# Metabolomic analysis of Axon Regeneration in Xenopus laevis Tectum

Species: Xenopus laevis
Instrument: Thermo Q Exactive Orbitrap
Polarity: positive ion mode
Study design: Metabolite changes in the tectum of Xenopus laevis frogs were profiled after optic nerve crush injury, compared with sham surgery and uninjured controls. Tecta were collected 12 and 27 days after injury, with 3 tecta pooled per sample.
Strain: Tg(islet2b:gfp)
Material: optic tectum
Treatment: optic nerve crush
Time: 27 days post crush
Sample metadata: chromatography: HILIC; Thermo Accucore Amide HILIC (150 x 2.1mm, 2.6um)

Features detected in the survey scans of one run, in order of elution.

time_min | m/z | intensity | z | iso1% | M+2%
0.41 | 625.3898 | 6.5e5 | - | - | -
0.41 | 202.1793 | 5.3e5 | - | - | -
0.41 | 326.2521 | 5.2e5 | - | - | -
0.41 | 604.4391 | 4.5e5 | - | - | -
0.41 | 405.0516 | 3.5e5 | - | - | -
0.41 | 512.4135 | 3.4e5 | - | - | -
0.41 | 526.4289 | 2.7e5 | - | - | -
0.41 | 529.2691 | 2.7e5 | - | - | -
0.41 | 278.2315 | 2.6e5 | - | - | -
0.41 | 87.7087 | 2.4e5 | - | - | -
0.43 | 789.4177 | 3.9e5 | - | - | -
0.43 | 789.4011 | 2.6e5 | - | - | -
0.43 | 87.7124 | 1.4e5 | - | - | -
0.50 | 324.1498 | 9.4e5 | - | - | -
0.50 | 284.2056 | 5.4e5 | - | - | -
0.50 | 328.2315 | 4.6e5 | - | - | -
0.50 | 240.1796 | 4.1e5 | - | - | -
0.50 | 353.1843 | 4.0e5 | - | - | -
0.50 | 79.9901 | 3.2e5 | - | - | -
0.57 | 105.0424 | 6.7e5 | - | - | -
0.62 | 69.0451 | 2.2e5 | - | - | -
0.66 | 102.0550 | 4.3e5 | - | - | -
0.66 | 638.4004 | 1.8e5 | - | - | -
0.66 | 90.0916 | 1.4e5 | - | - | -
0.69 | 212.1484 | 1.9e6 | - | - | -
0.69 | 95.0606 | 1.8e6 | - | - | -
0.69 | 537.3377 | 1.8e6 | 1 | 25 | -
0.69 | 173.0779 | 1.8e6 | - | - | -
0.69 | 195.1220 | 1.8e6 | - | - | -
0.69 | 366.2907 | 1.7e6 | - | - | -
0.69 | 308.2419 | 1.7e6 | 1 | 8 | -
0.69 | 81.0451 | 1.7e6 | - | - | -
0.69 | 141.1381 | 1.7e6 | - | - | -
0.69 | 483.2464 | 1.7e6 | - | - | -
0.69 | 719.3505 | 1.7e6 | 1 | 31 | -
0.69 | 123.0789 | 1.6e6 | - | - | -
0.69 | 242.2833 | 1.6e6 | - | - | -
0.69 | 75.1002 | 1.6e6 | - | - | -
0.69 | 368.4236 | 1.6e6 | 1 | 34 | -
0.69 | 313.3199 | 1.6e6 | - | - | -
0.69 | 158.1534 | 1.5e6 | - | - | -
0.69 | 338.2594 | 1.5e6 | - | - | -
0.69 | 472.3614 | 1.5e6 | 1 | 32 | -
0.69 | 302.2830 | 1.5e6 | - | - | -
0.69 | 87.0920 | 1.5e6 | - | - | -
0.69 | 285.3269 | 1.4e6 | 1 | 6 | -
0.69 | 330.3141 | 1.4e6 | - | - | -
0.69 | 465.2596 | 1.4e6 | - | - | -
0.69 | 280.2989 | 1.4e6 | - | - | -
0.69 | 708.4865 | 1.4e6 | 1 | 47 | -
0.69 | 91.0543 | 1.3e6 | - | - | -
0.69 | 251.1844 | 1.3e6 | - | - | -
0.69 | 172.1689 | 1.3e6 | - | - | -
0.69 | 255.1556 | 1.3e6 | - | - | -
0.69 | 200.2002 | 1.3e6 | - | - | -
0.69 | 437.2339 | 1.3e6 | - | - | -
0.69 | 499.2201 | 1.3e6 | 1 | 31 | -
0.69 | 111.0916 | 1.3e6 | - | - | -
0.69 | 186.1846 | 1.3e6 | - | - | -
0.69 | 239.1479 | 1.3e6 | - | - | -
0.69 | 497.2337 | 1.2e6 | - | - | -
0.69 | 127.1227 | 1.2e6 | - | - | -
0.69 | 160.1326 | 1.2e6 | - | - | -
0.69 | 182.1897 | 1.2e6 | - | - | -
0.69 | 506.3225 | 1.2e6 | 1 | 41 | 26
0.69 | 371.0908 | 1.2e6 | - | - | -
0.69 | 254.2832 | 1.1e6 | - | - | -
0.69 | 121.0161 | 1.1e6 | - | - | -
0.69 | 100.1122 | 1.1e6 | - | - | -
0.69 | 144.1378 | 1.1e6 | - | - | -
0.69 | 114.1276 | 1.1e6 | - | - | -
0.69 | 270.3143 | 1.1e6 | - | - | -
0.69 | 372.2576 | 1.1e6 | 1 | 7 | -
0.69 | 374.3402 | 1.1e6 | - | - | -
0.69 | 581.3637 | 1.0e6 | - | - | -
0.69 | 615.3246 | 1.0e6 | - | - | -
0.69 | 121.9742 | 1.0e6 | - | - | -
0.69 | 272.2937 | 1.0e6 | - | - | -
0.69 | 268.2106 | 1.0e6 | - | - | -
0.69 | 481.2601 | 9.9e5 | - | - | -
0.69 | 742.4473 | 9.8e5 | 1 | 47 | 40
0.69 | 129.1383 | 9.8e5 | - | - | -
0.69 | 312.3612 | 9.7e5 | - | - | -
0.69 | 214.2157 | 9.7e5 | - | - | -
0.69 | 81.9882 | 9.6e5 | - | - | -
0.69 | 387.0855 | 9.6e5 | - | - | -
0.69 | 516.3876 | 9.6e5 | 1 | 33 | -
0.69 | 434.2649 | 9.6e5 | - | - | -
0.69 | 285.2890 | 9.6e5 | - | - | -
0.69 | 520.3307 | 9.5e5 | 1 | 41 | -
0.69 | 439.2205 | 9.3e5 | - | - | -
0.69 | 786.4733 | 9.2e5 | 1 | 35 | -
0.69 | 156.0416 | 9.2e5 | - | - | -
0.69 | 122.0962 | 9.2e5 | - | - | -
0.69 | 336.2729 | 9.2e5 | - | - | -
0.69 | 258.2781 | 9.1e5 | - | - | -
0.69 | 242.2469 | 9.1e5 | - | - | -
0.69 | 155.1537 | 9.1e5 | - | - | -
0.69 | 240.9661 | 9.0e5 | - | - | -
0.69 | 752.5122 | 9.0e5 | 1 | 36 | -
0.69 | 342.1005 | 8.9e5 | - | - | -
0.69 | 541.2599 | 8.8e5 | - | - | -
0.69 | 174.1483 | 8.7e5 | - | - | -
0.69 | 405.2594 | 8.6e5 | - | - | -
0.69 | 90.9769 | 8.5e5 | - | - | -
0.69 | 71.0819 | 8.5e5 | - | - | -
0.69 | 228.2314 | 8.4e5 | - | - | -
0.69 | 296.2420 | 8.2e5 | - | - | -
0.69 | 188.1639 | 8.2e5 | - | - | -
0.69 | 117.1021 | 8.1e5 | - | - | -
0.69 | 729.4156 | 8.1e5 | - | - | -
0.69 | 571.2986 | 8.0e5 | - | - | -
0.69 | 564.3568 | 7.9e5 | - | - | -
0.69 | 116.1433 | 7.8e5 | - | - | -
0.69 | 108.0575 | 7.8e5 | - | - | -
0.69 | 763.3771 | 7.7e5 | 1 | 35 | -
0.69 | 148.0963 | 7.5e5 | - | - | -
0.69 | 140.0678 | 7.5e5 | - | - | -
0.69 | 462.2962 | 7.5e5 | - | - | -
0.69 | 625.3894 | 7.3e5 | - | - | -
0.69 | 310.2726 | 7.2e5 | - | - | -
0.69 | 294.2781 | 7.2e5 | - | - | -
0.69 | 356.3145 | 7.1e5 | - | - | -
0.69 | 428.3353 | 7.0e5 | - | - | -
0.69 | 250.2004 | 7.0e5 | - | - | -
0.69 | 108.0808 | 6.8e5 | - | - | -
0.69 | 172.9791 | 6.7e5 | - | - | -
0.69 | 328.3197 | 6.7e5 | - | - | -
0.69 | 242.2105 | 6.6e5 | - | - | -
0.69 | 299.3047 | 6.6e5 | - | - | -
0.69 | 271.2735 | 6.5e5 | - | - | -
0.69 | 545.2437 | 6.5e5 | - | - | -
0.69 | 202.1794 | 6.4e5 | - | - | -
0.69 | 193.1807 | 6.4e5 | - | - | -
0.69 | 495.0885 | 6.4e5 | - | - | -
0.69 | 416.2836 | 6.3e5 | - | - | -
0.69 | 101.1075 | 6.1e5 | - | - | -
0.69 | 389.2492 | 6.1e5 | - | - | -
0.69 | 400.3041 | 6.1e5 | - | - | -
0.69 | 222.1692 | 5.9e5 | - | - | -
0.69 | 550.3482 | 5.6e5 | 1 | 23 | 13
0.69 | 150.1273 | 5.5e5 | - | - | -
0.69 | 206.1015 | 5.4e5 | - | - | -
0.69 | 340.3924 | 5.4e5 | - | - | -
0.69 | 659.3502 | 5.4e5 | - | - | -
0.69 | 669.4153 | 5.4e5 | - | - | -
0.69 | 226.9506 | 5.4e5 | - | - | -
0.69 | 386.2367 | 5.4e5 | - | - | -
0.69 | 126.1275 | 5.2e5 | - | - | -
0.69 | 165.1381 | 5.2e5 | - | - | -
0.69 | 796.5375 | 5.2e5 | - | - | -
0.69 | 115.1229 | 5.2e5 | - | - | -
0.69 | 334.2859 | 5.0e5 | - | - | -
0.69 | 97.0762 | 5.0e5 | - | - | -
0.69 | 455.1942 | 5.0e5 | - | - | -
0.69 | 773.4412 | 5.0e5 | - | - | -
0.69 | 342.2108 | 5.0e5 | - | - | -
0.69 | 326.2523 | 4.9e5 | - | - | -
0.69 | 316.3198 | 4.8e5 | - | - | -
0.69 | 479.0937 | 4.8e5 | - | - | -
0.69 | 230.2470 | 4.7e5 | - | - | -
0.69 | 391.1919 | 4.7e5 | - | - | -
0.69 | 485.2432 | 4.7e5 | - | - | -
0.69 | 340.3199 | 4.7e5 | - | - | -
0.69 | 405.0518 | 4.5e5 | - | - | -
0.69 | 594.3742 | 4.4e5 | - | - | -
0.69 | 280.1897 | 4.3e5 | - | - | -
0.69 | 703.3760 | 4.2e5 | - | - | -
0.69 | 807.4018 | 4.2e5 | - | - | -
0.69 | 340.3561 | 4.1e5 | - | - | -
0.69 | 205.1904 | 4.0e5 | - | - | -
0.69 | 608.3826 | 4.0e5 | - | - | -
0.69 | 560.4133 | 4.0e5 | - | - | -
0.69 | 830.4985 | 4.0e5 | - | - | -
0.69 | 573.2957 | 4.0e5 | - | - | -
0.69 | 363.1400 | 3.9e5 | - | - | -
0.69 | 129.1019 | 3.9e5 | - | - | -
0.69 | 94.0653 | 3.8e5 | - | - | -
0.69 | 474.2895 | 3.8e5 | - | - | -
0.69 | 74.0717 | 3.8e5 | - | - | -
0.69 | 340.2565 | 3.7e5 | - | - | -
0.69 | 283.1741 | 3.7e5 | - | - | -
0.69 | 550.6260 | 3.7e5 | - | - | -
0.69 | 286.3093 | 3.6e5 | - | - | -
0.69 | 376.3558 | 3.6e5 | - | - | -
0.69 | 276.2676 | 3.6e5 | - | - | -
0.69 | 291.2153 | 3.5e5 | - | - | -
0.69 | 354.2836 | 3.5e5 | - | - | -
0.69 | 525.2860 | 3.5e5 | - | - | -
0.69 | 394.3219 | 3.4e5 | - | - | -
0.69 | 368.2878 | 3.2e5 | - | - | -
0.69 | 110.0712 | 3.1e5 | - | - | -
0.69 | 585.2863 | 3.1e5 | - | - | -
0.69 | 713.4412 | 3.0e5 | - | - | -
0.69 | 173.0292 | 3.0e5 | - | - | -
0.69 | 652.4088 | 2.8e5 | - | - | -
0.69 | 174.1846 | 2.8e5 | - | - | -
0.69 | 97.0398 | 2.7e5 | - | - | -
0.69 | 604.4392 | 2.7e5 | - | - | -
0.73 | 79.9901 | 1.7e6 | - | - | -
0.74 | 460.2675 | 8.3e5 | - | - | -
0.74 | 398.2400 | 7.2e5 | - | - | -
0.74 | 443.3326 | 4.6e5 | - | - | -
0.74 | 659.5806 | 4.3e5 | - | - | -
0.74 | 299.1202 | 4.3e5 | - | - | -
0.74 | 414.2137 | 4.3e5 | - | - | -
0.74 | 394.3510 | 4.0e5 | - | - | -
0.74 | 479.3572 | 3.4e5 | - | - | -
0.74 | 424.3615 | 3.1e5 | - | - | -
0.74 | 468.3876 | 2.9e5 | - | - | -
0.74 | 512.4137 | 2.9e5 | - | - | -
0.74 | 460.3095 | 2.7e5 | - | - | -
0.74 | 87.7131 | 2.5e5 | - | - | -
0.74 | 429.3169 | 2.3e5 | - | - | -
0.74 | 461.3468 | 2.3e5 | - | - | -
0.74 | 380.3355 | 2.1e5 | - | - | -
0.74 | 487.3583 | 1.9e5 | - | - | -
0.74 | 87.7138 | 1.8e5 | - | - | -
0.74 | 504.3355 | 1.7e5 | - | - | -
0.74 | 736.5395 | 1.7e5 | - | - | -
0.74 | 600.4658 | 1.6e5 | - | - | -
0.74 | 477.3415 | 1.5e5 | - | - | -
0.74 | 568.3498 | 1.5e5 | - | - | -
0.74 | 565.3597 | 1.3e5 | - | - | -
0.74 | 87.7161 | 1.2e5 | - | - | -
0.74 | 582.3669 | 1.2e5 | - | - | -
0.80 | 421.3154 | 1.6e6 | 1 | 22 | -
0.80 | 393.2843 | 1.4e6 | 1 | 17 | -
0.80 | 88.1123 | 1.3e6 | - | - | -
0.80 | 296.2935 | 7.4e5 | - | - | -
0.80 | 708.5086 | 6.7e5 | 1 | 42 | -
0.80 | 87.1001 | 3.9e5 | - | - | -
0.80 | 680.4774 | 3.8e5 | 1 | 51 | -
0.80 | 449.3467 | 3.7e5 | - | - | -
0.80 | 399.2490 | 3.7e5 | 1 | 17 | -
0.80 | 444.3065 | 1.9e5 | - | - | -
0.80 | 429.3710 | 1.7e5 | - | - | -
0.80 | 946.7735 | 1.4e5 | - | - | -
0.80 | 452.3200 | 1.4e5 | - | - | -
0.81 | 79.9901 | 1.7e6 | - | - | -
0.81 | 430.2419 | 7.1e5 | - | - | -
0.81 | 438.3773 | 4.4e5 | - | - | -
0.81 | 570.4554 | 4.3e5 | - | - | -
0.81 | 482.4032 | 4.3e5 | - | - | -
0.81 | 95.0605 | 4.2e5 | - | - | -
0.81 | 434.3108 | 4.0e5 | - | - | -
0.81 | 123.0789 | 3.5e5 | - | - | -
0.81 | 542.4240 | 3.4e5 | - | - | -
0.81 | 87.7159 | 3.3e5 | - | - | -
0.81 | 526.4293 | 3.2e5 | - | - | -
0.81 | 556.4397 | 3.2e5 | - | - | -
0.81 | 600.4652 | 2.8e5 | - | - | -
0.81 | 498.3979 | 2.8e5 | - | - | -
0.81 | 614.4810 | 2.6e5 | - | - | -
0.81 | 461.2708 | 2.6e5 | - | - | -
0.81 | 121.0161 | 2.5e5 | - | - | -
0.81 | 521.3339 | 2.4e5 | - | - | -
0.81 | 100.1122 | 2.3e5 | - | - | -
0.81 | 299.3045 | 2.3e5 | - | - | -
0.81 | 789.4514 | 2.3e5 | - | - | -
0.81 | 483.1635 | 2.2e5 | - | - | -
0.81 | 528.4081 | 2.1e5 | - | - | -
0.81 | 484.3822 | 2.1e5 | - | - | -
0.81 | 396.3304 | 2.0e5 | - | - | -
0.81 | 87.7145 | 1.9e5 | - | - | -
0.81 | 408.3667 | 1.9e5 | - | - | -
0.81 | 947.7758 | 1.8e5 | - | - | -
0.81 | 809.4794 | 1.7e5 | - | - | -
0.81 | 638.3998 | 1.7e5 | - | - | -
0.81 | 868.5247 | 1.7e5 | - | - | -
0.81 | 87.7158 | 1.6e5 | - | - | -
0.81 | 720.3539 | 1.5e5 | - | - | -
0.81 | 452.3926 | 1.4e5 | - | - | -
0.81 | 582.3667 | 1.3e5 | - | - | -
0.81 | 366.3200 | 1.3e5 | - | - | -
0.81 | 644.4915 | 1.3e5 | - | - | -
0.81 | 440.3566 | 1.3e5 | - | - | -
0.81 | 660.5843 | 1.2e5 | - | - | -
0.81 | 788.4699 | 1.2e5 | - | - | -
0.88 | 79.9901 | 1.7e5 | - | - | -
0.95 | 256.2988 | 1.9e6 | 1 | 18 | -
0.95 | 298.3092 | 1.8e6 | 1 | 20 | 2
0.95 | 102.0914 | 1.5e6 | 1 | 6 | -
0.95 | 146.1170 | 1.2e6 | 1 | 6 | -
0.95 | 393.2843 | 1.1e6 | 1 | 21 | -
0.95 | 113.1072 | 9.4e5 | 1 | 9 | -
0.95 | 300.3249 | 9.1e5 | 1 | 22 | -
0.95 | 79.9901 | 7.2e5 | - | - | -
0.95 | 279.0922 | 7.0e5 | 1 | 30 | -
0.95 | 282.3144 | 6.7e5 | 1 | 16 | 17
0.95 | 88.1123 | 6.6e5 | - | - | -
0.95 | 421.3155 | 6.5e5 | 1 | 28 | -
0.95 | 460.2674 | 6.5e5 | 1 | 27 | -
0.95 | 360.3609 | 6.0e5 | 1 | 36 | -
0.95 | 105.1104 | 4.7e5 | - | - | -
0.95 | 318.2909 | 4.3e5 | 1 | 15 | 35
0.95 | 220.0895 | 3.8e5 | - | - | -
0.95 | 299.1200 | 3.8e5 | 1 | 21 | -
0.95 | 438.3772 | 3.3e5 | 1 | 31 | -
0.95 | 398.2398 | 3.0e5 | 1 | 19 | -
0.95 | 346.3090 | 2.9e5 | 1 | 26 | -
0.95 | 95.0606 | 2.7e5 | - | - | -
0.95 | 305.1558 | 2.6e5 | - | - | -
0.95 | 144.9816 | 2.5e5 | - | - | -
0.95 | 453.1656 | 2.4e5 | 1 | 30 | -
0.95 | 179.0631 | 2.3e5 | - | - | -
0.95 | 399.2489 | 2.3e5 | 1 | 24 | -
0.95 | 118.1225 | 2.2e5 | - | - | -
0.95 | 867.5222 | 2.2e5 | 1 | 63 | -
0.95 | 349.1818 | 2.2e5 | - | - | -
0.95 | 81.0451 | 2.0e5 | - | - | -
0.95 | 228.2678 | 2.0e5 | 1 | 16 | -
0.95 | 296.2936 | 2.0e5 | - | - | -
0.95 | 312.2883 | 1.9e5 | - | - | -
0.95 | 597.3375 | 1.9e5 | 1 | 36 | -
0.95 | 437.1917 | 1.9e5 | 1 | 27 | -
0.95 | 365.1558 | 1.8e5 | - | - | -
0.95 | 443.3326 | 1.8e5 | - | - | -
0.95 | 314.3040 | 1.8e5 | - | - | -
0.95 | 277.1129 | 1.7e5 | - | - | -
0.95 | 321.1297 | 1.7e5 | - | - | -
0.95 | 459.3271 | 1.6e5 | - | - | -
0.95 | 270.2780 | 1.6e5 | - | - | -
0.95 | 123.0789 | 1.6e5 | - | - | -
0.95 | 132.1016 | 1.5e5 | - | - | -
0.95 | 479.3572 | 1.4e5 | - | - | -
0.95 | 219.0942 | 1.4e5 | - | - | -
0.95 | 380.3354 | 1.4e5 | - | - | -
0.95 | 553.3115 | 1.4e5 | 1 | 47 | 41
0.95 | 587.2723 | 1.3e5 | - | - | -
0.95 | 415.3013 | 1.3e5 | - | - | -
0.95 | 414.2136 | 1.2e5 | - | - | -
0.95 | 409.1817 | 1.2e5 | - | - | -
0.95 | 116.1069 | 1.2e5 | - | - | -
0.95 | 342.3353 | 1.2e5 | - | - | -
0.95 | 641.3635 | 1.2e5 | 1 | 47 | -
0.95 | 119.1177 | 1.2e5 | - | - | -
0.95 | 453.2077 | 1.2e5 | - | - | -
0.95 | 509.2856 | 1.1e5 | - | - | -
0.95 | 631.2982 | 1.1e5 | - | - | -
0.95 | 483.2465 | 1.1e5 | - | - | -
0.95 | 146.9799 | 1.1e5 | - | - | -
0.95 | 473.3429 | 1.1e5 | - | - | -
0.95 | 401.2858 | 1.1e5 | - | - | -
0.97 | 74.0969 | 1.8e6 | 1 | 4 | -
0.97 | 167.1537 | 1.4e6 | 1 | 12 | -
0.97 | 198.0970 | 1.3e6 | - | - | -
0.97 | 430.2419 | 7.7e5 | 1 | 22 | 108
0.97 | 576.4082 | 7.0e5 | 1 | 26 | -
0.97 | 462.3478 | 6.6e5 | 1 | 42 | 30
0.97 | 526.4293 | 6.1e5 | 1 | 27 | -
0.97 | 388.2524 | 5.7e5 | 1 | 14 | -
0.97 | 532.3819 | 5.7e5 | 1 | 31 | -
0.97 | 620.4342 | 5.6e5 | 1 | 29 | 12
0.97 | 133.0756 | 5.3e5 | 1 | 12 | -
0.97 | 344.2265 | 5.3e5 | 1 | 10 | -
0.97 | 353.1438 | 5.1e5 | 1 | 36 | -
0.97 | 498.3980 | 4.9e5 | 1 | 21 | -
0.97 | 482.4032 | 4.8e5 | 1 | 32 | -
0.97 | 432.2786 | 4.7e5 | 1 | 22 | -
0.97 | 233.2003 | 4.7e5 | 1 | 15 | -
0.97 | 570.4553 | 4.5e5 | 1 | 36 | -
0.97 | 473.2627 | 4.3e5 | 1 | 21 | -
0.97 | 566.3432 | 4.1e5 | 1 | 32 | 37
0.97 | 263.0878 | 4.0e5 | 1 | 24 | -
0.97 | 454.3719 | 4.0e5 | 1 | 19 | -
0.97 | 664.4603 | 3.9e5 | 1 | 36 | -
0.97 | 488.3558 | 3.9e5 | 1 | 31 | -
0.97 | 434.3109 | 3.8e5 | 1 | 32 | -
0.97 | 300.2004 | 3.7e5 | 1 | 16 | -
0.97 | 610.3691 | 3.6e5 | 1 | 42 | -
0.97 | 654.3952 | 3.6e5 | 1 | 28 | 32
0.97 | 542.4241 | 3.5e5 | 1 | 30 | -
0.97 | 512.4137 | 3.4e5 | 1 | 35 | -
0.97 | 483.1635 | 3.3e5 | 1 | 29 | -
0.97 | 468.3876 | 3.2e5 | 1 | 34 | -
0.97 | 476.3047 | 3.2e5 | 1 | 23 | -
0.97 | 614.4815 | 3.2e5 | 1 | 39 | -
0.97 | 680.4777 | 3.1e5 | 1 | 27 | -
0.97 | 410.3459 | 3.0e5 | 1 | 14 | -
0.97 | 520.3308 | 3.0e5 | 1 | 26 | -
0.97 | 698.4212 | 2.9e5 | 1 | 41 | 26
0.97 | 528.4085 | 2.8e5 | 1 | 21 | -
0.97 | 437.2340 | 2.8e5 | - | - | -
0.97 | 659.5807 | 2.7e5 | 1 | 43 | -
0.97 | 522.3173 | 2.7e5 | 1 | 30 | 24
0.97 | 393.2078 | 2.6e5 | 1 | 14 | -
0.97 | 581.3635 | 2.6e5 | 1 | 29 | -
0.97 | 440.3565 | 2.6e5 | 1 | 17 | -
0.97 | 261.1299 | 2.6e5 | - | - | -
0.97 | 493.3116 | 2.6e5 | 1 | 20 | -
0.97 | 487.3586 | 2.5e5 | - | - | -
0.97 | 556.4397 | 2.5e5 | 1 | 43 | -
0.97 | 600.4657 | 2.4e5 | 1 | 23 | -
0.97 | 586.4501 | 2.3e5 | 1 | 34 | -
0.97 | 394.3511 | 2.3e5 | 1 | 26 | -
0.97 | 318.2779 | 2.2e5 | 1 | 23 | -
0.97 | 424.3614 | 2.2e5 | 1 | 20 | -
0.97 | 217.1039 | 2.2e5 | - | - | -
0.97 | 337.1450 | 2.2e5 | 1 | 30 | -
